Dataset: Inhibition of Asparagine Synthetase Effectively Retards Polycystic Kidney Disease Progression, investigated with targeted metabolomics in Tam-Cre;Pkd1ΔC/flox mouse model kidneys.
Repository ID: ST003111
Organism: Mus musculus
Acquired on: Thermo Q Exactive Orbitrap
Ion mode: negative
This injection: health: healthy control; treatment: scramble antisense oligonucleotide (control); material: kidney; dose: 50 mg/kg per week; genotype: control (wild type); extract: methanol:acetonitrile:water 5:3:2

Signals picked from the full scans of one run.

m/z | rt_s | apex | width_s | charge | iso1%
788.524 | 152 | 8.8e5 | 16 | - | -
213.186 | 153 | 1.7e6 | 2 | 1 | 12
116.929 | 153 | 5.8e7 | 3 | - | -
134.895 | 153 | 2.8e6 | 2 | - | -
277.217 | 155 | 9.8e5 | 2 | 1 | 20
909.550 | 155 | 2.9e6 | 4 | 1 | 56
327.233 | 155 | 7.9e6 | 1 | 1 | 23
657.529 | 155 | 1.0e6 | 1 | 1 | 52
341.270 | 155 | 9.8e5 | 2 | 1 | 16
116.929 | 156 | 5.5e7 | 2 | - | -
158.939 | 156 | 3.4e6 | 6 | - | -
773.534 | 156 | 2.3e6 | 7 | 1 | 47
239.202 | 156 | 1.5e6 | 1 | 1 | 14
869.555 | 156 | 1.0e6 | 4 | - | -
112.986 | 157 | 1.2e6 | 6 | - | -
843.539 | 157 | 1.1e6 | 4 | 1 | 48
134.895 | 158 | 1.8e6 | 3 | - | -
116.929 | 159 | 7.3e7 | 2 | - | -
114.934 | 159 | 3.9e6 | 9 | - | -
83.025 | 159 | 9.0e5 | 1 | - | -
118.927 | 160 | 2.5e6 | 5 | - | -
134.895 | 160 | 2.0e6 | 2 | - | -
227.202 | 161 | 1.1e7 | 1 | 1 | 18
98.507 | 161 | 2.2e6 | 4 | - | -
303.233 | 161 | 1.2e7 | 2 | 1 | 21
885.549 | 161 | 8.5e7 | 4 | 1 | 51
98.395 | 161 | 4.2e6 | 4 | - | -
557.497 | 161 | 3.2e6 | 2 | 1 | 34
311.169 | 161 | 1.9e6 | 16 | - | -
325.184 | 161 | 1.5e6 | 17 | 1 | 19
633.528 | 161 | 1.4e6 | 2 | 1 | 38
297.153 | 161 | 7.9e5 | 13 | 1 | 15
339.200 | 162 | 8.0e5 | 17 | - | -
116.929 | 162 | 8.3e7 | 3 | - | -
117.929 | 162 | 9.2e6 | 7 | - | -
114.934 | 162 | 4.3e6 | 8 | - | -
117.929 | 163 | 7.8e6 | 2 | - | -
116.929 | 165 | 5.9e7 | 4 | - | -
253.217 | 165 | 2.3e7 | 2 | 1 | 17
583.513 | 165 | 6.0e6 | 2 | 1 | 37
765.507 | 165 | 2.2e6 | 6 | 1 | 49
745.503 | 165 | 1.7e6 | 3 | 1 | 56
766.539 | 165 | 1.3e6 | 21 | 1 | 54
783.519 | 165 | 9.4e5 | 6 | 1 | 44
134.895 | 166 | 1.5e6 | 1 | - | -
145.963 | 166 | 2.0e6 | 1 | - | -
279.233 | 167 | 1.2e7 | 2 | 1 | 18
134.895 | 167 | 2.8e6 | 9 | - | -
118.927 | 167 | 1.7e6 | 4 | - | -
117.929 | 167 | 6.5e6 | 2 | - | -
609.528 | 167 | 2.3e6 | 2 | 1 | 38
136.892 | 167 | 9.5e5 | 9 | - | -
835.534 | 167 | 9.4e5 | 6 | 1 | 47
241.217 | 168 | 6.1e6 | 2 | 1 | 16
571.513 | 168 | 1.7e6 | 2 | 1 | 44
116.929 | 169 | 5.1e7 | 2 | - | -
738.508 | 169 | 1.4e6 | 24 | - | -
117.929 | 169 | 5.8e6 | 2 | - | -
116.929 | 170 | 4.9e7 | 1 | 1 | 0
389.292 | 170 | 1.4e6 | 3 | 1 | 20
114.934 | 171 | 2.7e6 | 7 | - | -
241.217 | 171 | 1.0e7 | 2 | 1 | 16
571.513 | 171 | 2.8e6 | 2 | 1 | 37
279.233 | 171 | 2.3e6 | 2 | 1 | 18
117.929 | 172 | 6.1e6 | 1 | - | -
145.963 | 172 | 2.1e6 | 9 | - | -
116.929 | 173 | 5.3e7 | 3 | - | -
861.550 | 173 | 2.6e6 | 6 | 1 | 46
118.927 | 173 | 1.6e6 | 12 | - | -
83.025 | 174 | 8.7e5 | 1 | - | -
267.233 | 174 | 2.3e6 | 4 | 1 | 17
764.524 | 174 | 1.7e6 | 26 | - | -
534.409 | 174 | 1.6e6 | 22 | - | -
116.929 | 175 | 5.0e7 | 2 | - | -
117.929 | 175 | 6.4e6 | 4 | - | -
112.986 | 175 | 1.4e6 | 15 | - | -
145.963 | 177 | 2.2e6 | 2 | - | -
765.527 | 177 | 8.1e5 | 22 | - | -
134.895 | 177 | 4.3e6 | 2 | - | -
136.892 | 177 | 1.5e6 | 1 | - | -
887.566 | 177 | 1.4e6 | 5 | 1 | 51
331.264 | 177 | 1.2e6 | 2 | 1 | 25
134.895 | 178 | 1.8e6 | 2 | - | -
116.929 | 179 | 5.8e7 | 4 | - | -
145.963 | 180 | 2.1e6 | 14 | - | -
118.927 | 180 | 1.6e6 | 3 | - | -
134.895 | 182 | 1.9e6 | 1 | - | -
417.341 | 183 | 2.2e6 | 3 | 1 | 23
255.233 | 184 | 1.1e8 | 2 | 1 | 17
116.929 | 184 | 5.7e7 | 2 | 1 | 0
585.528 | 184 | 1.6e7 | 2 | 1 | 42
365.265 | 184 | 9.3e6 | 48 | 1 | 21
117.929 | 184 | 6.8e6 | 9 | - | -
134.895 | 184 | 4.2e6 | 3 | - | -
511.473 | 184 | 3.4e6 | 2 | 1 | 37
351.221 | 184 | 2.2e6 | 2 | 1 | 16
136.892 | 184 | 1.3e6 | 2 | - | -
729.625 | 184 | 1.3e6 | 3 | 1 | 52
114.934 | 184 | 3.0e6 | 11 | - | -
117.929 | 186 | 7.0e6 | 1 | - | -
